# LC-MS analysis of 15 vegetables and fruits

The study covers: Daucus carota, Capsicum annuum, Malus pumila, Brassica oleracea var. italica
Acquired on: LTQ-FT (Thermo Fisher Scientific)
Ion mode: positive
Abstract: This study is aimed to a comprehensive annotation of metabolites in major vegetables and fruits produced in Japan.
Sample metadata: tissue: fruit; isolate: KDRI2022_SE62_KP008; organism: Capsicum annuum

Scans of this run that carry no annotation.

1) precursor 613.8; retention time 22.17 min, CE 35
  355.0;63
  356.2;7
  409.2;2
  466.1;5
  484.1;100
  485.2;11
  538.3;4
  569.2;4
  595.2;18
  596.2;3

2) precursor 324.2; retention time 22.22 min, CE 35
  132.0;1
  212.0;3
  268.1;100

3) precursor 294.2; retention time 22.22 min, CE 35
  132.1;1
  248.2;3
  249.2;5
  258.0;9
  276.1;100

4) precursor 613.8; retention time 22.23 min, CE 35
  355.1;63
  356.2;7
  409.2;4
  466.0;4
  467.2;1
  484.1;100
  485.1;11
  538.1;2
  569.3;2
  595.2;19
  596.2;4

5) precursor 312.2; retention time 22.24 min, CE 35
  132.0;100
  180.8;9
  227.7;5
  254.6;7
  265.3;5
  267.2;9
  270.9;10
  276.8;9
  282.0;10
  284.0;7
  294.1;80
  295.0;6
  301.7;7
  303.5;7

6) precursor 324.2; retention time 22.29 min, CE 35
  132.0;1
  212.0;4
  268.1;100
  306.1;1

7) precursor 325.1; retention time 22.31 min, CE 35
  212.0;3
  268.1;100
  269.2;25
  271.0;1
  288.4;2
  289.1;4
  307.2;1

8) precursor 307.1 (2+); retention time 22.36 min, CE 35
  130.0;94
  242.5;25
  243.2;6
  269.6;36
  275.6;43
  298.6;89
  299.2;6
  355.1;100
  356.1;7
  381.1;9
  409.1;12
  484.1;64
  485.0;8
  538.2;14

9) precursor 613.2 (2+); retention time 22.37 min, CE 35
  355.2;80
  409.1;5
  466.2;7
  484.1;100
  538.2;3
  569.2;4
  595.2;21

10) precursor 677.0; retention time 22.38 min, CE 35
  236.9;18
  371.5;10
  497.1;39
  591.7;100
  599.2;21
  658.8;35

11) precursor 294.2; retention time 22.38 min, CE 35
  85.9;1
  132.0;1
  248.1;3
  249.1;8
  258.0;9
  276.1;100

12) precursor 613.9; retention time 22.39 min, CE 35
  355.1;83
  356.1;11
  409.2;3
  466.1;5
  467.3;2
  484.1;100
  485.2;15
  538.3;2
  569.4;2
  570.1;1
  595.2;24
  596.2;5

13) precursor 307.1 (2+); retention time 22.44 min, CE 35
  129.9;87
  242.7;29
  261.0;3
  269.6;30
  275.6;45
  289.2;4
  298.6;87
  355.1;100
  356.2;9
  381.0;5
  409.1;12
  484.1;59
  485.2;6
  538.2;13

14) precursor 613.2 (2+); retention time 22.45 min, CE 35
  211.1;1
  355.2;86
  409.2;5
  466.2;5
  484.2;100
  538.1;4
  569.2;2
  595.3;26

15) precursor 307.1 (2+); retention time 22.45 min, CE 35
  129.9;100
  131.1;5
  179.0;11
  242.6;32
  269.7;32
  275.6;48
  298.7;91
  355.1;91
  356.1;12
  381.1;6
  409.1;10
  484.1;60
  485.2;13
  538.2;19

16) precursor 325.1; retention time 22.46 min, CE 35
  212.0;3
  268.1;100
  269.1;21
  270.9;2
  289.0;3

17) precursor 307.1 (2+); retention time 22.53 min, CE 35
  130.0;90
  242.6;28
  269.6;40
  275.6;49
  289.1;4
  298.5;79
  299.2;8
  355.1;100
  356.2;5
  381.1;6
  409.1;13
  484.1;63
  485.1;6
  538.2;14

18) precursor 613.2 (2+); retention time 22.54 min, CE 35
  355.1;73
  409.2;3
  466.2;6
  484.2;100
  569.3;2
  595.2;22

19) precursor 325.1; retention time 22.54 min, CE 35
  212.0;4
  258.8;1
  268.1;100
  269.1;26
  288.8;4
  306.9;2

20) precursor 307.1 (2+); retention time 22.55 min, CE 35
  129.9;92
  179.0;11
  242.7;33
  260.7;6
  269.6;39
  275.7;47
  298.7;100
  355.1;89
  356.1;13
  381.0;6
  409.1;11
  484.1;58
  485.2;11
  538.1;15

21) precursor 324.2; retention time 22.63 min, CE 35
  132.0;1
  212.0;3
  268.1;100
  306.0;1

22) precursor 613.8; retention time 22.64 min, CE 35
  231.0;1
  355.1;62
  356.1;5
  409.1;3
  466.1;6
  484.1;100
  485.1;15
  538.1;4
  569.3;2
  595.3;19
  596.4;4

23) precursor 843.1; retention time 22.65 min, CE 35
  711.1;17
  744.5;17
  746.8;100
  762.7;22
  781.5;31

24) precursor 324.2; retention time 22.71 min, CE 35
  131.9;2
  212.1;3
  268.1;100
  305.8;1

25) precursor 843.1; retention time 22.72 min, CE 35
  296.2;42
  328.3;100
  650.5;24
  681.1;79
  745.2;27

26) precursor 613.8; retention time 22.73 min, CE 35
  355.1;75
  356.1;8
  409.0;3
  466.1;4
  467.1;1
  484.1;100
  485.2;14
  538.1;3
  569.3;2
  570.3;1
  595.2;19
  596.2;7

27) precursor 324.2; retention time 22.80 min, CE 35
  132.0;2
  212.0;4
  268.1;100

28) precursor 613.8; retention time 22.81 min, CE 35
  355.1;71
  356.1;7
  409.2;6
  466.0;3
  467.0;1
  484.1;100
  485.3;9
  538.3;2
  569.2;2
  595.2;20
  596.3;3

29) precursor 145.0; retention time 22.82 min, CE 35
  84.8;4
  96.8;1
  98.8;27
  126.8;100

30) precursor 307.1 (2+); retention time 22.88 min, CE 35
  129.9;92
  242.6;27
  269.6;31
  275.5;48
  289.1;7
  298.5;84
  299.2;12
  355.1;100
  356.1;10
  381.1;7
  409.1;16
  484.1;58
  485.1;8
  538.2;14

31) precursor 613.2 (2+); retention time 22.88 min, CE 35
  211.0;2
  355.2;92
  409.1;4
  466.1;5
  484.1;100
  484.7;2
  538.1;2
  567.2;1
  569.3;2
  595.2;17

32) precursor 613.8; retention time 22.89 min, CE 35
  355.0;80
  356.1;8
  409.1;2
  466.1;3
  467.1;2
  484.1;100
  485.2;15
  538.1;1
  569.3;4
  595.2;23
  596.1;3
  596.7;1

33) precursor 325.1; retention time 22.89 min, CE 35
  162.8;1
  212.0;4
  258.8;1
  268.1;100
  269.1;27
  288.8;5
  307.1;2

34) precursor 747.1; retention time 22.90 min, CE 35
  536.7;92
  555.4;20
  557.9;100
  591.3;49
  612.9;76
  615.1;29
  649.0;49
  650.5;56
  703.8;22

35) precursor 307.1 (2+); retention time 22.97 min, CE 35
  130.0;91
  242.7;36
  260.7;6
  269.6;31
  270.2;5
  275.6;51
  298.5;87
  299.2;15
  355.1;100
  356.2;8
  409.1;12
  484.1;67
  485.2;9
  538.1;11

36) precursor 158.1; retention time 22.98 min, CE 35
  83.8;100

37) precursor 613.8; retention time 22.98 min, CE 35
  355.1;67
  356.1;11
  409.1;3
  410.3;1
  466.2;3
  484.1;100
  485.1;11
  523.1;1
  538.1;1
  569.1;1
  570.2;1
  595.1;19
  596.2;5

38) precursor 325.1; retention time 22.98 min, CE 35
  212.0;4
  268.1;100
  269.2;22
  271.1;1
  289.0;4
  306.9;2

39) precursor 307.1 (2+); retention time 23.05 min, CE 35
  129.9;83
  242.6;32
  269.6;35
  275.6;45
  289.1;6
  298.5;78
  299.2;10
  355.1;100
  356.2;8
  381.1;5
  409.1;12
  484.1;57
  485.1;9
  538.1;19

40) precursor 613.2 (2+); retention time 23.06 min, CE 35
  231.0;1
  306.8;1
  355.1;80
  409.1;3
  466.2;5
  484.1;100
  538.2;3
  569.3;3
  595.2;24

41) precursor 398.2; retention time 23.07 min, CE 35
  131.9;100
  235.8;1
  353.9;1
  362.8;1
  370.4;1
  380.1;8
  382.3;1
  384.5;1

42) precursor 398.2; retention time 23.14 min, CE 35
  131.9;100
  293.8;1
  380.2;2

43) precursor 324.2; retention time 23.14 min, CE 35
  132.0;3
  212.0;4
  268.1;100

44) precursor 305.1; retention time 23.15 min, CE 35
  142.9;4
  165.1;3
  185.6;4
  200.9;14
  242.9;3
  259.1;10
  263.2;3
  263.8;4
  267.1;3
  285.3;7
  286.2;19
  287.1;100
  293.3;6
  295.6;20

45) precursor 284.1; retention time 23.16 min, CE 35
  86.9;6
  104.9;31
  121.9;8
  151.9;100
  168.8;2
  180.0;47
  238.2;3
  247.1;2
  248.4;4
  249.1;14
  265.3;3
  266.1;9
  266.9;31
  268.1;3

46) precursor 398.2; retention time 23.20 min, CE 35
  131.9;100
  380.1;1

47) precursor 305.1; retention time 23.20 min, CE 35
  132.0;4
  142.8;5
  165.0;4
  197.2;3
  200.9;4
  246.4;3
  259.2;10
  262.9;3
  264.0;4
  269.1;3
  271.3;5
  286.1;20
  287.2;100
  295.6;13

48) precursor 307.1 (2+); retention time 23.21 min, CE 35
  129.9;92
  242.7;27
  269.7;36
  275.6;49
  298.6;88
  299.7;4
  355.1;100
  356.1;11
  357.2;5
  380.9;4
  409.2;14
  484.1;57
  485.2;8
  538.2;11

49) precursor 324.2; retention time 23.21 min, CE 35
  132.0;4
  212.0;3
  268.1;100

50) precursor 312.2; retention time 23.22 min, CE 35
  132.0;100
  150.0;7
  181.0;6
  252.0;9
  265.3;7
  270.9;13
  276.8;6
  281.8;8
  289.8;7
  291.1;9
  292.1;5
  294.2;42
  302.6;7
  303.4;6

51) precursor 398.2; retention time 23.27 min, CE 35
  132.0;100
  132.9;81
  230.1;3
  236.7;2
  250.1;10
  265.3;3
  267.2;3
  283.9;2
  298.0;7
  309.3;5
  361.1;3
  380.5;4
  381.1;14
  390.2;3

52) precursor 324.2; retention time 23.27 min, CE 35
  131.9;5
  212.1;3
  268.1;100
  305.9;1

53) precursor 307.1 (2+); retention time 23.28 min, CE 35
  129.9;100
  242.7;34
  269.7;37
  275.6;44
  276.3;11
  298.5;80
  299.3;24
  355.1;97
  356.1;11
  357.2;7
  409.1;13
  484.2;64
  485.2;12
  538.2;16

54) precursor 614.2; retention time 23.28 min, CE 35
  210.9;1
  355.1;59
  356.1;57
  409.1;1
  410.0;2
  466.3;2
  467.1;5
  484.1;38
  485.2;100
  538.1;1
  539.2;4
  570.3;1
  595.6;3
  596.2;13

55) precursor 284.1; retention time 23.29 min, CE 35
  86.8;6
  104.9;28
  121.8;8
  151.9;100
  169.0;3
  180.0;44
  239.1;2
  247.3;2
  249.0;20
  265.3;3
  266.2;15
  266.9;23
  268.0;3
  275.1;3

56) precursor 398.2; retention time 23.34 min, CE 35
  131.9;100
  132.9;62
  243.0;3
  250.0;11
  298.2;2
  309.3;4
  337.1;2
  356.2;3
  363.2;2
  371.5;3
  379.1;4
  381.1;21
  387.4;4
  392.3;2

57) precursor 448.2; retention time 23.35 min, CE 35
  136.0;4
  164.8;16
  182.0;100
  246.0;3
  254.7;3
  286.3;6
  307.7;3
  317.1;16
  328.8;8
  367.3;7
  389.2;9
  412.3;4
  426.3;7
  429.8;16

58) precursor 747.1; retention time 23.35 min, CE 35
  265.1;100
  357.1;42
  377.4;89
  484.9;83
  516.2;48
  555.3;44
  556.7;41
  604.1;75
  632.5;39
  657.0;40

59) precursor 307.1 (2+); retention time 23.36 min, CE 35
  129.9;99
  130.8;6
  179.0;10
  242.7;29
  269.6;35
  275.6;53
  298.6;88
  355.1;100
  356.0;16
  381.0;6
  409.1;9
  484.1;65
  485.2;11
  538.1;12

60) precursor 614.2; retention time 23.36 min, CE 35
  211.0;1
  355.1;45
  356.1;59
  410.2;7
  467.2;3
  484.0;26
  485.2;100
  539.2;5
  551.3;3
  576.3;2
  577.7;2
  583.1;1
  596.1;32
  596.9;2

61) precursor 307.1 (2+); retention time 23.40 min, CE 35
  129.9;94
  176.0;4
  242.6;31
  269.6;35
  275.6;43
  298.5;82
  299.2;15
  355.1;100
  356.1;8
  381.0;7
  409.1;12
  484.1;57
  485.1;5
  538.2;14

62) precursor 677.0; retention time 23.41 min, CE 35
  229.1;16
  296.2;14
  337.3;18
  466.2;34
  482.1;52
  494.7;26
  497.0;98
  514.4;16
  531.1;24
  545.4;30
  595.6;60
  596.4;22
  658.1;28
  659.4;100

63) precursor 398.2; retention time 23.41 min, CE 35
  131.9;100
  132.9;66
  156.0;3
  250.1;9
  267.1;4
  297.1;2
  298.1;7
  341.4;3
  370.9;2
  381.1;18
  382.3;6
  383.5;3
  384.5;2
  390.4;3

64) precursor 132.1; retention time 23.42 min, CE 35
  85.9;100

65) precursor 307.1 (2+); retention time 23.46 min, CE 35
  130.0;94
  242.6;34
  269.6;39
  275.6;47
  289.1;8
  298.5;82
  299.2;13
  355.1;100
  356.1;7
  381.1;8
  409.1;15
  484.1;65
  485.2;6
  538.2;17

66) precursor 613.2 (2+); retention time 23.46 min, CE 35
  336.9;1
  355.1;79
  409.3;3
  466.1;7
  482.0;1
  484.2;100
  538.0;3
  595.2;24

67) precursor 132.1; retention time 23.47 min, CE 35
  85.8;100

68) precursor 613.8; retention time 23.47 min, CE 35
  288.2;1
  355.1;72
  356.1;9
  409.2;2
  466.2;6
  484.1;100
  485.2;14
  538.2;1
  569.2;2
  595.2;16
  596.1;3

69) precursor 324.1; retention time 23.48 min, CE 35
  132.0;5
  212.0;4
  268.1;100
  306.1;1

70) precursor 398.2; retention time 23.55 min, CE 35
  131.9;100
  249.1;2
  251.2;4
  266.1;1
  267.2;1
  354.2;2
  362.2;2
  380.0;7
  389.0;1

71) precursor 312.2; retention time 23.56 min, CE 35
  131.9;100
  149.9;70
  181.1;4
  211.3;2
  265.6;3
  266.7;3
  269.1;2
  271.0;4
  276.0;3
  294.1;22
  295.1;2
  295.8;2
  301.3;6
  302.9;2

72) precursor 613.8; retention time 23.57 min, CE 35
  355.1;59
  356.0;7
  409.2;2
  466.1;4
  484.1;100
  485.1;12
  538.2;2
  560.4;1
  595.2;16
  596.3;4

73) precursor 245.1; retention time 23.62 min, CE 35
  112.9;100
  227.1;5

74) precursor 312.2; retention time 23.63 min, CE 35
  132.0;20
  132.9;1
  150.0;100
  294.1;5
  295.2;1

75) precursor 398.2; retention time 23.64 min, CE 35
  132.0;100
  223.2;1
  236.0;1
  249.1;2
  251.2;6
  267.0;2
  327.0;1
  362.3;1
  379.3;3
  380.1;5
  381.2;2
  382.1;1
  385.7;2
  389.9;2

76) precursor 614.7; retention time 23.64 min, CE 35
  355.1;45
  356.1;46
  357.0;20
  411.0;3
  467.0;4
  483.0;7
  484.1;33
  485.1;100
  486.2;31
  516.3;3
  577.4;5
  596.2;21
  597.1;7
  598.6;5

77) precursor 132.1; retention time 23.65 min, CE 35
  85.9;100

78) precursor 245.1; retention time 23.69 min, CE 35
  112.9;100
  199.0;1
  227.0;7

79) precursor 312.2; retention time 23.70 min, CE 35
  131.9;13
  132.9;2
  149.9;100
  293.9;3

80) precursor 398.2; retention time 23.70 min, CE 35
  131.9;100
  249.0;4
  251.1;5
  267.1;1
  282.3;1
  297.4;1
  337.9;1
  361.7;1
  362.4;1
  379.1;2
  380.2;11
  381.1;2

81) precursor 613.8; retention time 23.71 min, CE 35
  355.1;62
  356.2;7
  409.2;4
  466.2;6
  467.2;1
  483.0;1
  484.1;100
  485.2;12
  538.0;4
  569.0;2
  595.2;20
  596.2;5

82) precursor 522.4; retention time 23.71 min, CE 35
  176.1;24
  250.2;38
  258.2;16
  390.5;82
  391.2;100
  407.2;64
  409.6;23
  460.7;32
  462.1;31
  476.6;15
  478.3;32
  502.4;17
  504.2;92
  505.5;16

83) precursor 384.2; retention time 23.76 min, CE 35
  132.0;100
  253.1;2
  269.1;1
  307.8;1
  318.4;1
  330.5;1
  348.3;1
  350.7;2
  366.2;4
  367.1;2

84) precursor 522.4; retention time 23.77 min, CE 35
  305.4;18
  312.8;23
  390.5;59
  391.2;100
  392.2;14
  407.3;19
  418.3;13
  433.0;18
  434.2;30
  468.5;22
  470.0;15
  476.4;14
  478.3;13
  504.1;28

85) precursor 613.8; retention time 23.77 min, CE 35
  211.1;1
  355.1;81
  356.1;3
  409.1;2
  466.1;3
  482.1;1
  483.1;1
  484.1;100
  485.2;10
  524.0;1
  537.9;4
  569.3;4
  595.2;21
  596.1;6

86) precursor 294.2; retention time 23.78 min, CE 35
  132.0;2
  248.1;2
  258.1;3
  276.1;100

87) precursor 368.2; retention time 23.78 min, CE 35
  110.0;4
  131.9;100
  155.9;38
  188.1;5
  236.9;12
  253.2;3
  323.7;6
  328.0;5
  333.2;3
  345.1;7
  348.0;5
  350.2;12
  351.4;4
  359.4;14

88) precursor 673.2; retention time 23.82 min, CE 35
  262.6;24
  399.7;45
  429.1;59
  467.3;19
  480.9;31
  521.9;27
  558.7;25
  569.2;30
  569.9;18
  598.4;100
  608.0;64
  629.2;71
  655.4;36
  656.2;54

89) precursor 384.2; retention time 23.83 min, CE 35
  131.9;100
  253.0;3
  337.6;1
  366.2;4
  367.2;3

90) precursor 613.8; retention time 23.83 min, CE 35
  208.9;1
  230.7;1
  355.1;79
  356.2;10
  368.1;1
  409.1;2
  466.3;3
  483.0;1
  484.1;100
  485.1;17
  538.0;2
  551.3;2
  595.2;17
  596.2;8

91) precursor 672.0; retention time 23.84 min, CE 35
  209.9;25
  428.3;59
  435.7;31
  485.9;26
  508.2;69
  540.0;100
  540.9;52
  550.1;58
  567.3;58
  606.8;53
  622.8;27
  635.0;26
  639.8;38
  654.7;58
